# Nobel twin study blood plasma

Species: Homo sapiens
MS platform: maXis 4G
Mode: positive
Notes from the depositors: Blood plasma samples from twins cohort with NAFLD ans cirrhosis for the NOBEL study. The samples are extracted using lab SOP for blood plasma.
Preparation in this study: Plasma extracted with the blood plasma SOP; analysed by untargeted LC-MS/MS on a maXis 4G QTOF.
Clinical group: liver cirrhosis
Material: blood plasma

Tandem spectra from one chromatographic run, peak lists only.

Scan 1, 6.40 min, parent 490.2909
n	peak_mz	rel. int. [%]
1	490.291	100
2	104.107	51
3	431.217	44
4	146.980	17
5	487.277	17
6	432.219	12
7	86.097	11
8	387.184	10
9	191.129	8
10	488.294	7
11	164.115	6
12	184.075	6
13	335.048	5
14	417.235	5
15	195.122	5
16	467.012	5
17	301.139	5
18	220.010	4
19	445.809	4
20	454.499	4
21	463.224	4
22	488.778	4
23	79.054	4
24	147.099	4
25	235.169	4
26	165.090	4
27	216.108	4
28	177.112	4
29	332.963	4
30	483.307	4
31	145.087	4
32	170.104	4
33	319.190	4
34	95.895	3
35	264.923	3
36	145.122	3

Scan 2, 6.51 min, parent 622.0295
n	peak_mz	rel. int. [%]
1	622.026	100
2	103.075	11
3	540.005	7
4	289.937	7
5	391.981	7
6	274.929	6
7	212.915	6
8	558.018	6
9	89.057	5
10	331.952	5
11	161.120	5
12	352.942	5
13	393.970	5
14	180.108	5
15	232.132	5
16	455.999	4
17	191.132	4
18	250.920	4
19	115.038	4
20	170.986	4
21	229.920	4
22	305.192	4
23	237.095	3
24	133.084	3
25	451.224	3
26	477.990	3
27	225.929	3
28	287.131	3
29	456.968	3
30	620.381	3
31	175.998	3
32	186.966	3
33	429.839	3
34	475.869	3
35	146.978	3
36	265.943	3

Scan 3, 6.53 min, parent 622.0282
n	peak_mz	rel. int. [%]
1	622.031	100
2	540.010	17
3	191.124	7
4	478.000	7
5	269.943	7
6	249.167	6
7	351.975	5
8	205.145	5
9	267.935	5
10	94.070	5
11	163.989	5
12	356.978	4
13	544.089	4
14	209.035	4
15	84.082	4
16	497.981	4
17	167.939	4
18	205.074	4
19	206.154	4
20	212.915	4
21	271.936	4
22	282.984	4
23	501.190	4
24	121.030	4
25	349.182	4
26	289.937	4
27	502.845	4
28	103.070	3
29	131.071	3
30	184.066	3
31	217.066	3
32	238.147	3
33	373.985	3
34	619.896	3
35	89.058	3
36	165.103	3

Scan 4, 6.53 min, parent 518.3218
n	peak_mz	rel. int. [%]
1	184.073	100
2	518.325	70
3	104.107	49
4	516.306	27
5	311.254	14
6	457.236	8
7	146.982	6
8	185.075	6
9	271.932	5
10	479.090	5
11	500.317	5
12	181.025	4
13	498.499	4
14	247.927	4
15	387.240	4
16	399.310	4
17	86.098	4
18	266.073	4
19	258.113	4
20	285.942	4
21	182.140	4
22	283.257	4
23	452.930	4
24	373.078	3
25	205.004	3
26	259.148	3
27	312.984	3
28	251.872	3
29	407.209	3
30	95.008	3
31	228.914	3
32	285.171	3
33	458.231	3
34	119.084	3
35	460.915	3
36	504.154	3

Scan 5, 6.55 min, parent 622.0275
n	peak_mz	rel. int. [%]
1	622.032	100
2	540.009	15
3	191.960	6
4	329.956	6
5	477.994	6
6	184.079	5
7	331.951	5
8	269.935	4
9	583.255	4
10	247.930	4
11	225.938	4
12	377.217	4
13	254.923	4
14	249.173	4
15	619.912	4
16	99.042	3
17	289.952	3
18	578.749	3
19	173.021	3
20	267.938	3
21	533.779	3
22	457.971	3
23	230.924	3
24	157.827	3
25	271.176	3
26	101.057	3
27	478.970	3
28	115.100	3
29	185.076	3
30	237.954	3
31	362.819	3
32	452.115	3
33	620.398	3
34	87.062	3
35	191.126	3
36	274.926	3

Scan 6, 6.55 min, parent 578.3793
n	peak_mz	rel. int. [%]
1	161.120	100
2	103.074	61
3	184.072	59
4	89.058	52
5	116.083	42
6	269.184	39
7	348.068	38
8	296.031	37
9	191.959	36
10	87.078	36
11	238.150	36
12	353.202	33
13	137.053	33
14	278.185	32
15	279.176	32
16	576.260	32
17	277.157	31
18	115.074	30
19	268.063	30
20	146.099	30
21	249.165	30
22	274.097	30
23	429.950	29
24	220.151	27
25	322.728	27
26	353.296	27
27	90.063	27
28	101.094	27
29	389.177	27
30	357.244	26
31	444.785	26
32	478.700	26
33	268.996	25
34	287.138	25
35	481.165	25
36	545.370	25

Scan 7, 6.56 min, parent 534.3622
n	peak_mz	rel. int. [%]
1	103.074	100
2	257.133	54
3	445.292	53
4	305.139	51
5	147.101	50
6	87.044	49
7	117.093	44
8	315.210	43
9	318.200	43
10	334.027	42
11	264.177	40
12	337.133	40
13	403.809	40
14	221.140	37
15	357.156	37
16	245.075	36
17	437.488	36
18	516.258	36
19	186.119	35
20	423.771	35
21	436.032	35
22	459.204	35
23	195.020	34
24	287.850	34
25	349.243	34
26	477.291	34
27	340.240	33
28	495.270	33
29	209.009	32
30	243.132	32
31	131.001	31
32	512.698	31
33	194.921	30
34	334.979	30
35	376.748	30
36	499.228	29

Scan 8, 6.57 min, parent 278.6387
n	peak_mz	rel. int. [%]
1	104.105	100
2	133.066	83
3	237.107	54
4	250.153	47
5	83.082	44
6	247.117	44
7	92.990	41
8	125.000	41
9	212.865	41
10	251.152	41
11	100.969	40
12	197.150	40
13	216.985	38
14	98.984	37
15	237.034	37
16	131.074	36
17	197.126	36
18	79.055	32
19	169.015	32
20	238.073	32
21	263.124	29
22	112.989	28
23	215.174	27
24	184.032	24

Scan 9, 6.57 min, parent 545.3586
n	peak_mz	rel. int. [%]
1	184.072	100
2	542.324	71
3	104.106	37
4	543.328	33
5	124.998	10
6	86.097	10
7	524.316	5
8	185.074	5
9	498.489	2
10	166.065	2

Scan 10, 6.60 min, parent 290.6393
n	peak_mz	rel. int. [%]
1	184.072	100
2	104.108	50
3	185.074	43
4	180.955	33
5	112.990	31
6	162.945	27
7	79.055	26
8	125.002	25
9	198.969	21
10	210.968	21
11	118.919	20
12	93.069	19
13	110.982	19
14	216.986	18
15	86.093	18
16	166.063	17
17	258.072	17
18	105.068	15
19	121.101	13
20	167.043	13
21	240.105	13
22	282.130	13
23	239.111	13
24	188.032	12
25	208.984	12
26	213.000	12
27	274.997	12
28	154.941	12
29	239.961	12
30	265.109	12
31	107.086	11
32	190.957	11
33	275.861	11
34	190.856	10

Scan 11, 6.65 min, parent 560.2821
n	peak_mz	rel. int. [%]
1	560.281	100
2	485.254	87
3	177.999	84
4	298.059	44
5	304.265	39
6	145.018	35
7	89.057	31
8	556.860	30
9	131.994	29
10	122.027	28
11	81.071	27
12	153.998	27
13	395.283	25
14	557.344	24
15	511.616	23
16	223.016	22
17	218.944	21
18	347.300	20
19	137.966	20
20	245.234	20
21	457.241	20
22	253.109	19
23	546.010	19
24	473.224	18
25	116.999	17
26	248.102	17
27	265.233	16
28	130.047	16
29	280.923	16
30	436.784	16
31	558.340	16
32	143.082	15
33	467.037	15
34	546.355	15
35	332.258	15
36	179.990	15

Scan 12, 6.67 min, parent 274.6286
n	peak_mz	rel. int. [%]
1	83.088	100
2	123.120	98
3	135.011	67
4	240.096	62
5	265.135	46
6	255.108	44
7	258.110	44
8	97.064	40
9	165.169	40
10	257.993	39
11	199.968	37
12	218.105	37
13	190.957	34
14	238.982	34
15	270.970	34
16	151.143	33
17	160.949	33
18	185.007	33
19	160.087	31
20	214.936	31
21	187.995	29
22	271.075	27
23	259.016	26
24	195.141	24
25	253.048	23
26	266.796	21
27	214.983	20
28	163.004	15

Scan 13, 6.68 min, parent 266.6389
n	peak_mz	rel. int. [%]
1	184.074	100
2	167.045	67
3	104.107	65
4	136.928	35
5	198.969	34
6	161.132	22
7	215.973	19
8	265.009	19
9	82.944	18
10	189.139	18
11	104.084	18
12	158.040	18
13	180.958	18
14	216.982	18
15	116.989	17
16	180.935	17
17	150.010	16
18	162.944	16
19	163.015	16
20	131.006	15
21	210.970	15
22	112.990	15
23	130.025	15
24	229.161	15
25	95.087	14
26	107.084	14
27	195.018	14
28	114.997	14

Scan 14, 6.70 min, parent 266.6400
n	peak_mz	rel. int. [%]
1	240.100	100
2	112.989	90
3	184.078	90
4	104.105	72
5	199.068	62
6	177.893	56
7	188.031	55
8	83.081	53
9	167.045	53
10	244.971	52
11	245.091	49
12	179.185	47
13	180.955	47
14	99.115	45
15	178.051	43
16	217.184	43
17	248.130	43
18	198.977	42
19	220.980	40
20	136.932	39
21	118.920	38
22	87.099	36
23	96.087	36
24	109.100	35
25	149.073	35
26	162.952	35
27	236.985	34
28	245.025	34
29	258.125	34
30	121.018	32
31	121.098	32
32	130.998	32
33	181.070	30
34	170.099	28
35	262.029	28
36	189.023	27

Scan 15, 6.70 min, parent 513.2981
n	peak_mz	rel. int. [%]
1	457.226	100
2	104.107	96
3	513.298	47
4	311.259	27
5	511.320	27
6	146.982	25
7	458.228	23
8	105.111	22
9	177.118	20
10	457.173	18
11	86.095	17
12	260.163	15
13	371.036	15
14	176.129	13
15	362.267	13
16	184.072	13
17	358.699	13
18	183.126	12
19	434.189	12
20	210.885	12
21	249.189	11
22	171.115	11
23	89.058	11
24	454.234	11
25	454.267	11
26	450.727	10
27	409.293	10
28	460.126	10
29	405.296	10
30	125.134	9
31	496.959	9
32	162.949	9
33	335.291	9
34	397.194	9
35	324.155	9
36	453.154	9

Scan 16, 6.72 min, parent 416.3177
n	peak_mz	rel. int. [%]
1	133.064	100
2	115.054	27
3	119.087	26
4	413.966	14
5	178.094	13
6	184.076	13
7	120.089	12
8	329.210	12
9	338.158	12
10	221.157	12
11	115.079	11
12	317.140	11
13	91.053	11
14	78.045	10
15	259.203	10
16	314.837	10
17	95.084	10
18	196.086	10
19	246.151	10
20	281.133	10
21	123.075	10
22	177.192	10
23	379.227	10
24	191.174	9
25	335.145	9
26	151.078	9
27	295.191	9
28	113.057	9
29	135.117	9
30	233.193	9
31	228.004	8
32	341.312	8
33	157.051	7
34	177.130	7
35	339.219	7
36	357.837	7

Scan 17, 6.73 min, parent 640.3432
n	peak_mz	rel. int. [%]
1	337.274	100
2	640.337	64
3	556.299	53
4	637.390	53
5	637.894	42
6	622.336	33
7	188.097	27
8	604.323	22
9	295.083	20
10	576.237	20
11	383.127	20
12	359.167	18
13	289.035	18
14	605.312	17
15	152.071	17
16	184.225	17
17	211.089	17
18	228.965	16
19	638.399	16
20	90.981	16
21	147.107	16
22	158.087	15
23	206.109	15
24	500.933	15
25	585.331	15
26	206.055	14
27	315.199	14
28	281.108	14
29	117.089	13
30	177.108	13
31	423.317	13
32	443.356	13
33	621.978	13
34	104.103	13
35	419.058	13
36	235.172	12

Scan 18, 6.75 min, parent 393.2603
n	peak_mz	rel. int. [%]
1	393.258	100
2	363.188	28
3	296.814	20
4	332.906	19
5	80.946	17
6	278.291	17
7	149.022	16
8	113.096	16
9	237.150	15
10	353.156	15
11	320.922	14
12	337.226	14
13	368.198	14
14	386.230	14
15	391.178	14
16	182.110	14
17	284.097	14
18	291.158	14
19	377.237	14
20	351.105	13
21	81.064	13
22	235.167	13
23	315.307	13
24	327.256	13
25	359.241	13
26	285.056	12
27	178.040	12
28	221.049	12
29	161.126	11
30	281.971	11
31	284.896	11
32	296.051	11
33	380.767	11
34	302.851	11
35	213.151	11
36	377.315	10

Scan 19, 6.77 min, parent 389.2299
n	peak_mz	rel. int. [%]
1	389.232	100
2	99.082	11
3	148.898	10
4	345.174	10
5	95.016	9
6	153.063	9
7	387.219	9
8	177.084	8
9	194.148	8
10	327.131	8
11	295.172	7
12	318.121	7
13	373.273	7
14	221.035	7
15	178.104	7
16	385.200	6
17	353.114	6
18	357.165	6
19	386.984	6
20	293.175	6
21	119.085	5
22	305.994	5
23	331.993	5
24	194.987	5
25	223.120	5
26	328.063	4
27	387.344	4
28	185.087	3

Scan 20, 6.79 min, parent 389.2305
n	peak_mz	rel. int. [%]
1	389.231	100
2	311.095	9
3	219.111	7
4	353.249	6
5	331.191	6
6	345.124	6
7	249.152	5
8	362.909	5
9	285.171	5
10	128.107	5
11	237.146	5
12	235.993	4
13	278.840	4
14	240.974	4
15	341.823	4
16	184.067	4
17	203.004	4
18	331.133	4
19	387.167	3
20	148.983	3
21	327.132	3
22	110.102	2

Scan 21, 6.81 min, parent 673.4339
n	peak_mz	rel. int. [%]
1	89.060	100
2	292.199	76
3	205.141	71
4	147.100	70
5	146.089	65
6	397.056	65
7	476.716	62
8	245.132	59
9	292.057	58
10	555.375	58
11	355.215	53
12	390.036	51
13	577.022	51
14	117.092	50
15	209.136	49
16	329.140	49
17	347.880	49
18	343.086	47
19	503.313	47
20	573.484	46
21	356.993	45
22	367.172	45
23	407.207	45
24	174.981	43
25	169.114	42
26	330.922	42
27	427.281	42
28	652.409	42
29	111.043	39
30	639.093	39
31	153.034	38
32	562.000	37
33	177.164	36
34	219.096	36
35	370.039	36
36	669.476	36

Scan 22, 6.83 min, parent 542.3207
n	peak_mz	rel. int. [%]
1	542.327	100
2	146.980	61
3	337.274	58
4	184.072	31
5	483.254	24
6	104.105	16
7	86.096	16
8	338.278	12
9	240.100	12
10	507.495	9
11	121.103	8
12	484.255	8
13	223.138	6
14	161.109	6
15	498.494	6
16	124.999	5
17	117.055	5
18	539.810	5
19	129.091	5
20	168.053	5
21	327.270	5
22	155.073	5
23	357.193	5
24	381.273	4
25	336.144	4
26	346.931	4
27	184.041	4
28	355.209	4
29	360.264	4
30	498.672	4
31	412.791	4
32	485.238	4
33	540.307	4
34	89.060	4
35	444.673	4
36	273.841	4

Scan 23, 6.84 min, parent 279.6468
n	peak_mz	rel. int. [%]
1	240.100	100
2	184.071	51
3	125.001	32
4	181.027	27
5	104.106	20
6	86.095	14
7	180.956	11
8	192.953	11
9	241.111	10
10	162.946	9
11	198.969	8
12	167.044	8
13	254.990	8
14	210.966	8
15	204.069	5
16	83.045	5
17	209.078	5
18	165.980	5
19	133.101	5
20	166.058	5
21	136.928	5
22	184.036	5
23	271.142	4
24	252.134	4
25	237.986	4

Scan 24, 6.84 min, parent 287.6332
n	peak_mz	rel. int. [%]
1	240.105	100
2	184.072	99
3	237.989	88
4	214.937	55
5	255.998	53
6	206.080	39
7	95.081	34
8	274.010	33
9	240.063	31
10	188.058	29
11	167.083	28
12	187.088	27
13	228.979	25
14	219.960	25
15	239.083	25
16	86.095	24
17	163.147	22
18	231.079	22
19	236.062	21
20	229.992	20
21	230.076	20
22	149.129	19
23	97.098	18
24	165.019	18
25	194.930	18
26	231.926	18
27	251.114	18
28	180.904	17
29	196.929	17
30	272.015	17
31	81.066	16
32	134.892	16
33	222.945	16
34	191.009	15

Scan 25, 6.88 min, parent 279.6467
n	peak_mz	rel. int. [%]
1	240.098	100
2	124.998	86
3	184.071	73
4	86.094	47
5	93.071	46
6	112.988	35
7	181.025	33
8	241.102	28
9	142.016	26
10	162.946	25
11	254.998	23
12	247.102	21
13	197.950	21
14	167.044	20
15	242.102	20
16	267.126	20
17	123.079	19
18	212.872	19
19	166.056	19
20	218.110	19
21	185.074	17
22	229.189	17
23	127.004	17
24	207.070	17
25	191.103	16
26	149.015	15
27	165.091	15
28	189.076	15
29	210.966	14

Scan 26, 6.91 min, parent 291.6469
n	peak_mz	rel. int. [%]
1	240.100	100
2	184.074	96
3	162.946	42
4	124.996	40
5	104.105	34
6	249.185	31
7	136.929	23
8	112.992	19
9	198.962	18
10	91.051	17
11	150.043	16
12	163.950	15
13	167.045	15
14	81.069	15
15	104.999	15
16	233.145	14
17	241.141	14
18	193.985	14
19	217.079	14
20	248.073	14
21	181.026	13
22	142.017	13
23	172.957	13
24	179.001	13
25	180.957	13
26	233.114	13
27	131.088	12
28	130.999	12
29	185.069	12
30	249.000	12
31	278.995	12
32	177.994	12
33	228.983	11
34	275.135	11
35	283.137	11

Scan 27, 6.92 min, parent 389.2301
n	peak_mz	rel. int. [%]
1	389.231	100
2	297.063	6
3	181.054	5
4	349.093	5
5	193.219	4
6	210.098	4
7	153.081	4
8	301.191	4
9	166.064	4
10	221.083	4
11	236.244	4
12	341.115	4
13	104.106	4
14	179.102	4
15	213.903	4
16	231.018	4
17	185.094	4
18	292.154	4
19	167.036	3
20	387.245	3
21	184.068	3
22	112.991	3
23	387.211	3
24	137.094	3
25	304.239	3
26	149.031	3
27	300.923	3
28	369.250	3
29	375.263	2
30	210.935	2
31	307.093	2
32	355.241	2

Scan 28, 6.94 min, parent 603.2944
n	peak_mz	rel. int. [%]
1	600.381	100
2	269.227	88
3	184.065	79
4	361.267	74
5	155.010	66
6	516.240	63
7	601.372	58
8	307.869	54
9	210.119	53
10	133.083	52
11	473.198	49
12	486.765	49
13	203.174	47
14	376.334	47
15	339.042	46
16	287.235	45
17	599.686	45
18	85.029	44
19	80.052	43
20	442.241	43
21	190.123	42
22	506.130	42
23	103.038	41
24	259.167	41
25	542.307	41
26	84.082	40
27	367.150	40
28	415.326	40
29	441.089	40
30	133.112	39
31	221.026	39
32	268.199	39
33	89.061	38
34	147.107	38
35	497.709	38
36	546.250	38

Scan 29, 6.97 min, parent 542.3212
n	peak_mz	rel. int. [%]
1	542.322	100
2	483.248	66
3	104.106	56
4	184.072	22
5	539.314	19
6	146.981	18
7	539.816	16
8	484.251	13
9	86.095	9
10	337.271	9
11	540.321	5
12	337.204	5
13	162.946	4
14	520.336	3
15	105.112	3
16	485.255	3
17	502.332	3
18	176.991	2
19	212.051	2
20	319.194	2
21	439.217	2
22	198.968	2
23	338.269	2
24	473.208	2
25	540.812	2
26	440.229	1
27	181.022	1
28	124.992	1
29	89.058	1
30	399.158	1

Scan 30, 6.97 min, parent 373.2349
n	peak_mz	rel. int. [%]
1	373.237	100
2	371.217	19
3	201.138	5
4	267.197	5
5	312.045	4
6	203.116	4
7	161.097	4
8	331.204	4
9	239.183	4
10	159.078	3
11	129.070	3
12	162.949	3
13	298.863	3
14	315.147	3
15	133.102	3
16	173.225	3
17	365.924	3
18	268.839	3
19	319.259	2
20	110.973	2
21	281.053	2
22	158.044	2
23	357.115	2
24	169.159	2
25	248.162	2
26	259.999	1

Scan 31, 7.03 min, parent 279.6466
n	peak_mz	rel. int. [%]
1	184.073	100
2	112.990	44
3	86.095	38
4	104.106	34
5	162.945	29
6	154.938	26
7	210.970	23
8	163.013	20
9	121.100	18
10	95.083	14
11	216.981	14
12	118.918	12
13	172.944	12
14	224.094	12
15	125.001	11
16	198.966	11
17	148.038	10
18	186.075	10
19	240.104	10
20	119.086	10
21	149.021	10
22	81.055	10
23	112.972	10
24	230.747	10
25	241.119	10
26	115.977	9
27	117.067	9
28	208.002	9
29	213.951	9
30	258.036	9
31	192.957	8
32	139.026	8
33	222.014	8
34	189.097	8

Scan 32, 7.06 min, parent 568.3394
n	peak_mz	rel. int. [%]
1	184.073	100
2	568.341	100
3	104.106	74
4	566.322	56
5	507.248	26
6	124.999	16
7	508.252	8
8	185.077	8
9	86.095	7
10	550.331	6
11	146.981	6
12	105.108	4
13	551.329	3
14	163.015	3
15	385.272	2
16	463.228	2

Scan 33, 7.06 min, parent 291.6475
n	peak_mz	rel. int. [%]
1	104.105	100
2	184.072	81
3	240.095	37
4	162.945	32
5	86.095	23
6	198.971	19
7	216.973	18
8	210.967	17
9	166.058	15
10	112.994	12
11	118.919	12
12	93.071	11
13	124.997	11
14	154.943	10
15	222.016	9
16	166.960	9
17	258.037	9
18	136.930	9
19	159.115	8
20	250.968	8
21	253.091	8
22	262.108	8
23	249.984	8
24	94.068	8
25	133.101	8
26	148.898	8
27	163.016	8
28	202.046	7

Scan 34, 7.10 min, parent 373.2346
n	peak_mz	rel. int. [%]
1	373.238	100
2	371.223	37
3	184.078	9
4	369.347	8
5	91.053	7
6	277.100	6
7	231.910	6
8	307.276	6
9	371.111	6
10	351.730	6
11	371.169	6
12	312.024	5
13	227.101	5
14	85.023	5
15	99.075	5
16	191.111	5
17	185.120	5
18	251.107	4
19	279.160	4
20	241.197	4
21	207.101	4
22	309.010	4
23	352.928	4
24	125.002	4
25	228.903	3
26	351.921	3
27	371.298	3
28	165.053	3
29	101.056	3
30	312.194	3
31	279.053	3
32	189.088	2
33	77.004	2

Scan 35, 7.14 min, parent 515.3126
n	peak_mz	rel. int. [%]
1	184.073	100
2	146.981	98
3	313.275	81
4	459.245	71
5	104.106	35
6	515.315	31
7	124.999	20
8	86.097	17
9	460.249	16
10	314.279	16
11	512.325	15
12	140.069	13
13	240.098	10
14	257.251	8
15	502.329	7
16	101.093	7
17	468.362	6
18	513.334	6
19	337.275	6
20	198.968	5
21	239.234	5
22	512.845	5
23	166.062	5
24	180.958	5
25	123.119	5
26	159.139	4
27	162.948	4
28	133.084	4
29	512.818	4
30	147.984	4
31	99.115	3
32	163.147	3
33	89.060	3
34	111.056	3
35	260.928	3
36	317.193	3

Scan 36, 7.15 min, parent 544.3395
n	peak_mz	rel. int. [%]
1	184.072	100
2	544.341	89
3	104.104	37
4	542.324	31
5	483.247	20
6	526.332	12
7	124.998	11
8	507.496	9
9	484.245	6
10	485.258	5
11	498.503	4
12	86.096	4
13	146.980	4
14	89.060	3
15	164.097	3
16	542.251	3
17	487.278	3
18	128.965	3
19	359.247	3
20	507.992	3
21	259.114	3
22	448.089	3
23	259.183	2
24	148.991	2
25	211.941	2
26	212.119	2
27	498.988	2
28	374.166	2
29	317.198	2
30	185.075	2
31	390.672	2
32	541.373	2
33	232.827	2
34	529.345	2
35	91.052	2
36	458.943	2

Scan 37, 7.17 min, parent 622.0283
n	peak_mz	rel. int. [%]
1	622.031	100
2	455.993	8
3	349.957	7
4	252.928	6
5	351.970	6
6	104.109	6
7	288.999	5
8	379.189	5
9	543.225	5
10	246.921	5
11	469.259	5
12	558.018	5
13	255.001	5
14	503.155	5
15	271.927	5
16	400.956	5
17	540.013	5
18	206.972	5
19	597.235	5
20	87.043	4
21	250.179	4
22	541.022	4
23	585.169	4
24	89.063	4
25	413.979	4
26	352.184	4
27	103.073	4
28	117.059	4
29	349.671	4
30	353.948	4
31	478.006	4
32	365.171	4
33	373.975	4
34	416.137	4
35	451.243	4
36	105.082	4

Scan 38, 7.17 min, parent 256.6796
n	peak_mz	rel. int. [%]
1	127.032	100
2	230.096	63
3	251.162	39
4	111.121	33
5	234.134	32
6	83.086	32
7	209.110	31
8	115.031	28
9	86.105	26
10	137.059	26
11	158.043	24
12	104.104	23
13	248.179	23
14	146.028	22
15	171.015	22
16	199.211	22
17	154.937	20
18	195.095	19
19	238.113	18
20	136.931	17
21	211.920	14
22	233.079	14
23	126.024	14
24	188.098	14
25	201.019	11
26	214.007	11
27	255.128	8

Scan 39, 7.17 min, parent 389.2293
n	peak_mz	rel. int. [%]
1	389.231	100
2	184.072	5
3	297.088	5
4	135.123	5
5	149.017	4
6	149.040	4
7	329.253	4
8	211.083	4
9	387.254	4
10	282.896	4
11	133.062	4
12	315.130	4
13	325.922	4
14	214.016	4
15	327.081	4
16	370.196	4
17	372.198	4
18	155.960	3
19	178.164	3
20	205.061	3
21	259.165	3
22	207.102	3
23	180.958	3
24	253.123	3
25	342.222	3
26	349.189	3
27	97.100	3
28	318.193	3
29	325.103	3
30	80.947	3
31	161.027	3
32	290.161	3
33	345.237	3
34	328.081	3
35	185.030	3
36	191.064	3

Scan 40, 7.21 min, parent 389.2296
n	peak_mz	rel. int. [%]
1	389.232	100
2	387.220	19
3	155.010	11
4	355.186	10
5	223.063	9
6	202.106	7
7	165.089	6
8	309.202	6
9	204.107	6
10	387.294	6
11	318.992	6
12	192.913	5
13	131.052	5
14	331.217	5
15	349.179	5
16	80.945	5
17	146.060	5
18	251.124	5
19	269.254	5
20	122.969	4
21	215.004	4
22	357.133	4
23	331.169	4
24	251.078	4
25	349.821	2
26	302.953	2
27	347.989	2
